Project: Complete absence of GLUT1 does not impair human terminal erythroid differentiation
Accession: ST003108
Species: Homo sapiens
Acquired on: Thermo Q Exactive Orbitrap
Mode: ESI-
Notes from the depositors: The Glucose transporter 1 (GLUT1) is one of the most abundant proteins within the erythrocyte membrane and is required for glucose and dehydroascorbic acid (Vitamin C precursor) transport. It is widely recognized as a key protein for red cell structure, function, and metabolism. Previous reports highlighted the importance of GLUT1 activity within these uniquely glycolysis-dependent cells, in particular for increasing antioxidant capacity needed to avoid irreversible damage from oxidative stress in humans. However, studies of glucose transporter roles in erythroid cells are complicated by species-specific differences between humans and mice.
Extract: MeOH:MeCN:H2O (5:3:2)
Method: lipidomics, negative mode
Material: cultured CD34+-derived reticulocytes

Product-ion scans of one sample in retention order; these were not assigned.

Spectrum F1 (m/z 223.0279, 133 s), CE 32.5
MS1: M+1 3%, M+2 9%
61.9870:6 82.0057:4 223.0277:100

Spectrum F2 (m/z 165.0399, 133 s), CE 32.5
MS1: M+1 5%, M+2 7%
74.9893:8 149.0084:100 165.0399:20

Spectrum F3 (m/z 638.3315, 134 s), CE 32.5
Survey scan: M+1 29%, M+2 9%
78.9576:100 92.0999:40 96.9683:19 111.9267:17 144.9991:21 152.9945:93 207.9716:21 269.1931:19 283.2634:57 437.2619:30

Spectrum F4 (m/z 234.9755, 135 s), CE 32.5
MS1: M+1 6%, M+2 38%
59.0124:100 207.9520:8

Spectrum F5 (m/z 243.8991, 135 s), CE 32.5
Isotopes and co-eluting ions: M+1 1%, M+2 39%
61.9869:100 115.9194:6 197.9056:27 243.8981:17

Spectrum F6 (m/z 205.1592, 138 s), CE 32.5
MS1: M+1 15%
189.1274:1 205.1591:100

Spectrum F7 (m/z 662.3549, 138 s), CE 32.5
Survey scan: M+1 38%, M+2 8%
61.9869:100

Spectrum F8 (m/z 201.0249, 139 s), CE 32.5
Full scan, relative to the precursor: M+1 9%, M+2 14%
59.0123:100 99.9243:8 157.0347:8 201.0248:14

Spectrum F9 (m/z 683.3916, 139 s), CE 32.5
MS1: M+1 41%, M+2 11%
83.0236:100 94.9705:7 205.1793:6 273.9888:6 283.2313:7 499.3530:7 561.2505:7 610.1263:7

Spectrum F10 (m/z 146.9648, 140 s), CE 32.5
61.9869:100

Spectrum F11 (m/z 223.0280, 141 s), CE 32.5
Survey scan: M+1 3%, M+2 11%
50.9952:4 59.0122:4 61.9870:6 66.9474:4 86.9386:4 92.0979:7 92.1030:9 100.9465:4 206.9947:4 223.0276:100

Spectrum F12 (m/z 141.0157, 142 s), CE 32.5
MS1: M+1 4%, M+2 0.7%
59.0124:100

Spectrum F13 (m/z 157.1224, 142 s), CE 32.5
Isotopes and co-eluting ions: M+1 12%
59.0124:23 68.0458:2 98.9377:11 113.0957:6 113.9248:31 114.9329:5 131.0804:2 157.1223:100

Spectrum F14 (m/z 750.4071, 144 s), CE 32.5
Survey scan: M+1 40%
61.9869:100 89.0265:10 92.0980:20 92.1029:25 302.8741:12 424.1290:11 429.1422:12

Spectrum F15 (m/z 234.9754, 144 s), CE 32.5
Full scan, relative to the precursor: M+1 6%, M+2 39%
59.0124:100 207.9517:5

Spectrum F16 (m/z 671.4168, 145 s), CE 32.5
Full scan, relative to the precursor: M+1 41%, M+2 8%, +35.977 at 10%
59.0122:78 63.9229:37 92.1003:95 243.1494:48 271.0575:48 277.1810:100 284.1240:47 334.7642:48 375.8418:41 671.4245:54

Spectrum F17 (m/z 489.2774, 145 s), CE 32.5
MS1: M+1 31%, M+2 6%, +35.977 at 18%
55.0790:6 102.0675:6 206.9919:7 283.1100:100 329.8408:7 331.7341:8 398.2260:8

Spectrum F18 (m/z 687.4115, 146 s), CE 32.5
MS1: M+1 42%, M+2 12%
59.0125:12 92.0980:13 92.1032:14 190.0993:28 247.1704:56 291.1600:100 297.1910:8 395.2425:16 404.7192:8 687.4153:60

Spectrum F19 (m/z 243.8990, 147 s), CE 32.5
61.9869:100 115.9191:5 197.9055:40 243.8992:15

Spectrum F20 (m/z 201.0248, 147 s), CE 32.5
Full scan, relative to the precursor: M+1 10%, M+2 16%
59.0123:100 99.9244:5 157.0349:6 201.0248:14

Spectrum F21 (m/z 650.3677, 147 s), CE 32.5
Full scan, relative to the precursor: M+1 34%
78.9576:29 143.0702:24 152.9944:59 244.0990:10 283.2649:100 419.2570:19 437.2673:20 467.7257:10 493.5803:12 563.3373:11

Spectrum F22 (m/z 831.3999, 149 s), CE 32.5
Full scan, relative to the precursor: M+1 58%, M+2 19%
92.0970:6 92.1023:18 100.9322:36 115.9192:100 158.9742:56 385.4209:5

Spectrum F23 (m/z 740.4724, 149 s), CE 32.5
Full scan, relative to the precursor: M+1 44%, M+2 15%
171.1015:100 201.0611:17 252.3190:21 255.2336:32 283.1541:34 633.1538:22 697.0950:22

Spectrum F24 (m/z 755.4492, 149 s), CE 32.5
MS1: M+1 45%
71.0803:6 83.0236:100 92.0997:31 729.8721:9

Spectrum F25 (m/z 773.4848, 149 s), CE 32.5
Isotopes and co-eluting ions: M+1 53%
59.0124:25 70.3790:25 109.6422:27 138.2878:26 138.7492:27 139.4328:29 220.3141:32 273.5427:27 277.1811:100 643.2108:35

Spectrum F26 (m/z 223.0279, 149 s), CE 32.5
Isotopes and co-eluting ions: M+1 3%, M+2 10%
59.0123:5 59.9531:3 61.9867:4 74.9894:6 99.1143:4 101.9278:4 102.0012:4 141.0161:4 198.8226:4 223.0278:100

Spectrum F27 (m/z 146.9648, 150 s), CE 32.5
61.9869:100

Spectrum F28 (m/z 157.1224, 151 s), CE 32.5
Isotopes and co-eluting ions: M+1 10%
56.9633:2 57.0332:4 59.0124:21 78.0675:2 97.0644:3 98.9380:14 113.0956:4 113.9250:41 114.9323:4 157.1223:100

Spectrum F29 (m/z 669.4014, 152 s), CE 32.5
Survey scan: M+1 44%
59.0124:50 92.0976:37 92.1029:62 217.0856:36 221.1541:69 277.1800:42 291.1595:34 393.0266:36 451.2358:38 669.4025:100

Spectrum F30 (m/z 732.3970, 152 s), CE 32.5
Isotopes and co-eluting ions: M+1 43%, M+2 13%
61.9869:100 83.3298:5 88.5712:5 119.6893:5 129.3742:6 158.5614:5 334.5085:5 358.3658:5 546.2474:6

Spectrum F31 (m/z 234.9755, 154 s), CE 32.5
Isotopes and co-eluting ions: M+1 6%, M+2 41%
59.0124:100 92.1022:4 148.9379:5 207.9517:6

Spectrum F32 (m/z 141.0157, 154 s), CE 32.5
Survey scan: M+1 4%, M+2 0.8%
59.0124:100

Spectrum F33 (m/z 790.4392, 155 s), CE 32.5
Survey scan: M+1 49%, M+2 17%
61.9869:100 72.0615:9 82.8896:8 253.8837:10

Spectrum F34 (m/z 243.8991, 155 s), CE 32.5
61.9869:100 81.0922:4 92.0997:11 115.9195:7 197.9057:24 243.8996:15

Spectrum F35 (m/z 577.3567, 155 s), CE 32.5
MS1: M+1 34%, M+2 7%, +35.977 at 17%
59.0123:100 92.0997:20 199.0786:50 205.1592:11 269.1602:9 277.1815:34 317.1818:7 540.9061:8 559.3459:44

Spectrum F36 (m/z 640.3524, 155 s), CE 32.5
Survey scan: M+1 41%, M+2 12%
61.9869:100 116.9268:6 283.1615:4

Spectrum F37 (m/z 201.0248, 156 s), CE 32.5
59.0123:100 157.0344:7 201.0248:19

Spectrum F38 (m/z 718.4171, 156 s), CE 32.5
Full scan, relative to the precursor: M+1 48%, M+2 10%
61.9869:100

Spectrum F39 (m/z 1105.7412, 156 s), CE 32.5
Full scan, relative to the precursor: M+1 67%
92.0973:25 92.1028:21 117.0502:13 283.2641:100 304.8061:13 394.0450:14 508.3397:46 796.3962:14 834.9402:14 1064.1743:15

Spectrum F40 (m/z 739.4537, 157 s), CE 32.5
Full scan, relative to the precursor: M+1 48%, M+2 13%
83.0236:100

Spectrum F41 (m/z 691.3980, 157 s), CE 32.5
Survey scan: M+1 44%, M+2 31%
59.0123:83 92.0976:23 92.1027:45 205.1597:24 277.1809:100 347.2250:41 389.2606:22 437.2552:59 438.6560:23 655.4180:100

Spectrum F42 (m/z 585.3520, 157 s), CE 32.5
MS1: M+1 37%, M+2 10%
59.0124:7 61.9868:100 65.9954:5 92.1003:19 283.2634:16 284.2685:18 285.2705:11 300.0338:6 357.3636:6 409.8531:6

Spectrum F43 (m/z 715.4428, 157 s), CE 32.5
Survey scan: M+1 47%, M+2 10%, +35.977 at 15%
107.1273:59 128.0279:67 183.1936:58 275.2593:66 277.1811:100 542.0850:84 545.8367:67 600.6432:77

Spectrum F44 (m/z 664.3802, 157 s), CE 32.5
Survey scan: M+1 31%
59.0124:100 88.0130:29 122.8803:30 141.0155:64 212.2108:34 283.6879:41 333.9629:37 517.9089:46

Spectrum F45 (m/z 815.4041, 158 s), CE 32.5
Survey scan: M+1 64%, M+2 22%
57.9923:9 100.9322:37 115.9193:100 158.9743:58 210.1414:10 268.8833:10 268.9113:11 271.0583:10 304.7573:10

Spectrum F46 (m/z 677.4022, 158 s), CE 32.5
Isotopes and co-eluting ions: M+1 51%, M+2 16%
148.9976:64 169.0928:43 299.1623:100 429.3447:54 446.1301:59 468.6929:56 623.2154:50

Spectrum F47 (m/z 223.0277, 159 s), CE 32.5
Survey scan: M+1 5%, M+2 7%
61.9868:5 92.1008:6 98.0683:3 108.9024:3 150.1290:3 223.0278:100

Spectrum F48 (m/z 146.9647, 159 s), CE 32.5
61.9869:100

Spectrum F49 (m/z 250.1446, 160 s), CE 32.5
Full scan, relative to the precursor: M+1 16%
53.0085:3 70.9326:4 72.9389:4 250.1445:100

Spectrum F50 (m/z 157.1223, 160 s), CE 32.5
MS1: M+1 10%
55.0285:5 57.0330:2 59.0124:16 92.1011:4 98.9376:16 113.0958:6 113.9249:51 114.9322:4 139.0751:4 157.1223:100

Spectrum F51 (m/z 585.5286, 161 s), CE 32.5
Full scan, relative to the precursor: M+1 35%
255.2327:100

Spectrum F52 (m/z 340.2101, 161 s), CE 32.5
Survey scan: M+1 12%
61.9869:100

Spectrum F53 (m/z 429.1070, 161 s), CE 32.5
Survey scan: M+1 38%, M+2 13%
67.8912:14 91.0205:100 247.1227:17 352.7177:17

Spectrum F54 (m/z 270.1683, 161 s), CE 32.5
52.1059:69 57.6201:72 72.4028:76 75.2305:78 77.0967:77 80.9312:86 82.1818:72 106.7313:80 136.5008:78 141.6683:100

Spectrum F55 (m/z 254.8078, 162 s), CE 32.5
57.0556:43 65.9950:58 92.0989:100 112.9338:57 136.0054:57 177.2022:58 191.7924:56

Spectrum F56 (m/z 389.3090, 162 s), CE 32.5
59.0124:100 92.1009:7

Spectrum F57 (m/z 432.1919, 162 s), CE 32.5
54.9867:11 59.0122:38 70.9579:15 89.0966:16 92.0979:28 255.2335:100

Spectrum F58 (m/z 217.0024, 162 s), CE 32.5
59.0123:100 61.9869:19 170.8864:16 174.9915:39 217.0017:20

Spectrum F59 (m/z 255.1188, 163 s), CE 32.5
127.1609:95 177.4948:100

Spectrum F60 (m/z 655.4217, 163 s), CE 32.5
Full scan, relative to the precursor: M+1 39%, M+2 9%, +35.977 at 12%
59.0123:100 79.8808:20 205.1591:21 277.1811:48 338.9378:23 395.9430:20 408.2284:22 437.2542:29 462.3606:23 655.4225:30

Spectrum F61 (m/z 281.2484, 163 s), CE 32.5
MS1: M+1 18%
92.1004:1 281.2484:100

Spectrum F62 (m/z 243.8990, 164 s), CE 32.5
61.9869:100 197.9059:32 243.8989:13

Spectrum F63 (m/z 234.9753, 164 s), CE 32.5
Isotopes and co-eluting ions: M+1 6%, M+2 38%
59.0123:100 207.9518:6

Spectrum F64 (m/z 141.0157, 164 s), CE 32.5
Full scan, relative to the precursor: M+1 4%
59.0123:100

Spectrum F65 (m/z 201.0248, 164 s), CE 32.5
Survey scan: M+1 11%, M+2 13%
59.0123:100 99.9243:8 157.0348:9 201.0246:17

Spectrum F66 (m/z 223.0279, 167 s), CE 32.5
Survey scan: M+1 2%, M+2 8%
61.9869:6 74.9893:9 124.0050:4 169.0471:4 189.1983:4 223.0279:100

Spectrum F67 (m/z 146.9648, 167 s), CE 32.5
61.9869:100

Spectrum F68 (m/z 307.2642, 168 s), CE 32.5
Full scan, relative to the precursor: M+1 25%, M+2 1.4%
50.4926:5 58.5666:5 65.3429:5 100.5607:5 110.0272:6 113.1630:6 123.4493:6 224.5630:6 241.3656:6 307.2641:100

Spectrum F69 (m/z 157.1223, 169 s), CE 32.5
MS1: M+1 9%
59.0123:10 81.0442:2 98.9378:11 113.0589:2 113.0957:2 113.9249:29 114.9327:3 139.0754:2 157.1222:100

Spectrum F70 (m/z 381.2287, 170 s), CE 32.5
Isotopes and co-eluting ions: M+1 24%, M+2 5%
283.1651:10 311.1509:94 327.3202:9 381.2274:100

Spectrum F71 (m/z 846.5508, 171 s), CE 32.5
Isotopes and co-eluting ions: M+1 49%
61.0312:16 92.0989:15 255.2331:100 283.2094:16 291.1970:36 309.2087:59 498.8870:17 511.3327:19 772.5443:16

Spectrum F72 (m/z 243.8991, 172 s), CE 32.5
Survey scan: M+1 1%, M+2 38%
61.9869:100 115.9191:6 197.9058:29 243.8990:14

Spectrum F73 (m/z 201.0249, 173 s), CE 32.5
59.0124:100 99.9245:8 157.0347:7 201.0248:12

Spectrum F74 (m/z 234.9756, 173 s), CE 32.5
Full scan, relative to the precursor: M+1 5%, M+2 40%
59.0124:100 92.0996:6 207.9520:7

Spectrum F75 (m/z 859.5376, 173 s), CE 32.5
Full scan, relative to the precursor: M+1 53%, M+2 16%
83.0125:23 92.1032:40 205.1596:36 221.1182:91 277.1811:100 333.1716:25 389.2331:25 551.3381:33 620.7153:16 859.5333:41

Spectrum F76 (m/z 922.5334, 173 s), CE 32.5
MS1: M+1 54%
73.6733:63 95.5832:67 132.4783:71 143.3409:68 214.2999:70 622.5235:100

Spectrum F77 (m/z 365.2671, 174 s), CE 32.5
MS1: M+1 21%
59.0124:15 283.2642:100 365.2655:5

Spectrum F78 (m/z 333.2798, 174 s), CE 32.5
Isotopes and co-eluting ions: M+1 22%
52.9617:17 61.5019:17 232.0527:23 333.2816:100

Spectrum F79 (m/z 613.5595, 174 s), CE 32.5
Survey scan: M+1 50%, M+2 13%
283.2643:100

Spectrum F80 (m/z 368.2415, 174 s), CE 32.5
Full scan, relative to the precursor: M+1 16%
61.9869:100 92.1014:11 257.1967:4 323.2866:4

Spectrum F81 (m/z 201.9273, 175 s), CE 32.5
59.0123:100 60.0158:19 61.9869:15 69.8788:14 71.0654:12 73.0899:13 74.9310:13 92.0984:17 116.9273:39

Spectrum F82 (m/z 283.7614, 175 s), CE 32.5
92.0994:100 134.0057:97

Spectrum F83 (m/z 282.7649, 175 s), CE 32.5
52.5858:69 55.6200:79 58.9363:86 59.2756:68 84.9904:86 101.7652:78 102.0305:85 114.8333:84 118.2481:100

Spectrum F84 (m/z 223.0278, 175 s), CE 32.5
50.0508:4 61.9868:7 74.9895:7 92.0980:5 204.9327:4 223.0280:100

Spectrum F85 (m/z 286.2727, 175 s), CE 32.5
59.0123:11 92.0975:18 92.1035:21 103.9183:11 115.0989:9 176.1744:12 218.9836:9 286.2729:100

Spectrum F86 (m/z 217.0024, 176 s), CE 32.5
59.0123:100 61.9869:25 170.8862:12 174.9915:34 217.0027:19

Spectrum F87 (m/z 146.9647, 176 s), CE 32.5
61.9869:100

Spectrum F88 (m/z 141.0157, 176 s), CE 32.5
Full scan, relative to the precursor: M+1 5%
59.0124:100

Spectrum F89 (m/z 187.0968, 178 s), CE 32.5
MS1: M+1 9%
97.0644:7 125.0958:100 187.0967:43

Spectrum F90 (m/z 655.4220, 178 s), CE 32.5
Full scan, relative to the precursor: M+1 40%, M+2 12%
59.0124:100 92.0995:10 205.1596:10 277.1809:92 347.2211:48 437.2525:54 491.2130:9 498.1149:9 597.2222:10 655.4222:40

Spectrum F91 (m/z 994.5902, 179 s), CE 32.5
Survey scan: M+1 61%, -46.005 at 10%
92.0974:72 92.1027:100 133.1344:52 135.8197:48 305.3207:56 598.0881:49

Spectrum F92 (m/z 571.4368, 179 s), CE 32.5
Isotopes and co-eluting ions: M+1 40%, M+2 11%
92.0999:14 97.0645:11 99.9983:8 125.0958:100 187.0968:100 208.1624:9 286.0045:8 372.7472:8 377.1668:9 571.4293:16

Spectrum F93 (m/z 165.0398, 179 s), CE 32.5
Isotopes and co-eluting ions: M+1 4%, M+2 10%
74.9891:6 92.1027:4 149.0084:100 165.0400:19

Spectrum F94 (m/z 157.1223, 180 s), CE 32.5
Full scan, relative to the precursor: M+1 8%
59.0124:19 98.9378:22 113.0593:3 113.0956:9 113.9249:70 114.9326:4 157.1224:100

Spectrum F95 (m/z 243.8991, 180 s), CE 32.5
61.9869:100 115.9198:5 197.9057:25 243.8992:14

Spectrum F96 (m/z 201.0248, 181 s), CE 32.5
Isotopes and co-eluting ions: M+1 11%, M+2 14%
59.0123:100 99.9244:4 157.0342:11 201.0248:9

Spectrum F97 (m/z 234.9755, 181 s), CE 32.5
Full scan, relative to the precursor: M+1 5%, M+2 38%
59.0123:100 92.1023:5 207.9515:6

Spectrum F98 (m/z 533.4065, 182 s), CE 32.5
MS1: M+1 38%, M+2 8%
50.9629:16 55.9396:15 59.0123:100 70.9609:17 92.1018:58 167.8175:19 219.0871:34 473.3860:96 474.0556:19

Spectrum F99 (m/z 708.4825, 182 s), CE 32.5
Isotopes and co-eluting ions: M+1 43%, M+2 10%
59.0124:16 92.1023:11 143.1066:100 283.2643:44 510.9349:4 634.4488:4

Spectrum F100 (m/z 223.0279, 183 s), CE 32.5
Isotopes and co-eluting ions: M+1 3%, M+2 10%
61.9870:7 92.1012:4 105.0220:3 209.0249:4 223.0278:100
